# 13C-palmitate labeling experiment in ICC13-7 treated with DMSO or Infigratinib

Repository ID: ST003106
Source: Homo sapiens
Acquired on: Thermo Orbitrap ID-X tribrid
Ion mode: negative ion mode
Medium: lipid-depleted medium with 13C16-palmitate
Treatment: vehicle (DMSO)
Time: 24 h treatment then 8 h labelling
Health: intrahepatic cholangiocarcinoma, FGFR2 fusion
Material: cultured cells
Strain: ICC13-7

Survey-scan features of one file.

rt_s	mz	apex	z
588	187.072	2.9e6	1
593	187.072	4.7e6	1
593	134.895	4.6e6	1
593	96.970	3.7e6	-
593	189.079	2.4e6	1
593	146.046	1.7e6	1
594	187.072	1.6e6	1
597	134.895	7.8e6	1
597	239.066	2.1e6	-
598	134.895	3.8e6	1
598	175.043	1.6e6	1
602	134.895	7.5e6	1
603	134.895	4.2e6	1
607	96.970	4.0e6	-
611	96.970	4.3e6	-
616	134.895	6.7e6	1
617	134.895	4.5e6	1
620	134.895	6.4e6	1
625	96.970	4.8e6	-
625	258.075	1.8e6	1
626	134.895	4.7e6	1
630	134.895	9.9e6	1
634	173.057	2.9e7	1
634	175.063	1.2e7	1
634	96.970	7.2e6	1
634	155.046	2.8e6	1
634	174.060	2.1e6	1
635	134.895	7.8e6	1
639	173.057	2.5e7	1
639	174.060	1.8e6	1
639	173.057	1.6e7	1
639	175.063	1.2e7	1
639	134.895	6.0e6	1
643	134.895	4.7e6	1
643	196.075	2.5e6	1
643	98.967	2.2e6	-
644	173.057	8.7e6	-
644	134.895	3.9e6	1
648	146.082	2.1e6	1
649	173.057	2.7e6	-
649	134.895	2.2e6	-
652	96.970	6.8e6	1
653	134.895	5.3e6	1
653	134.895	1.7e6	1
657	215.033	6.1e6	1
658	134.895	2.1e6	1
662	134.895	4.1e6	1
666	96.970	6.3e6	1
666	134.895	3.2e6	1
671	253.086	5.9e6	1
671	134.895	2.6e6	1
676	96.970	6.5e6	-
677	134.895	2.3e6	1
681	96.970	5.9e6	-
681	98.967	2.3e6	-
686	98.967	2.2e6	-
691	96.970	5.5e6	-
701	96.970	5.6e6	-
706	215.033	6.2e6	1
710	242.080	3.7e6	1
715	128.035	2.5e6	1
715	70.946	2.0e6	-
715	72.943	1.7e6	-
716	128.035	2.8e6	1
720	96.970	3.2e6	-
720	128.035	3.1e6	1
720	70.946	2.1e6	-
720	72.943	2.0e6	-
721	128.035	3.7e6	1
724	96.970	8.5e6	-
724	98.967	3.0e6	1
724	134.895	2.9e6	-
725	124.007	5.2e7	1
725	134.895	3.3e6	-
729	124.007	4.7e7	1
729	96.970	4.8e6	-
729	134.895	3.4e6	-
730	124.007	6.3e6	1
738	96.970	2.1e6	-
739	127.051	2.2e6	1
743	131.046	1.8e6	1
744	145.062	9.8e6	1
747	145.062	1.8e7	1
747	131.046	5.0e6	1
752	131.046	4.6e6	1
757	131.046	2.8e6	1
762	148.052	1.0e7	1
762	147.049	3.5e6	1
762	149.056	2.8e6	-
762	145.062	2.1e6	1
766	146.046	2.5e7	1
766	128.035	2.2e6	1
767	146.046	2.4e7	1
767	149.056	2.8e6	1
770	214.049	1.5e7	1
770	128.035	2.1e6	1
771	146.046	2.4e7	1
771	148.052	9.9e6	1
771	149.056	2.1e6	1
776	146.046	9.5e6	1
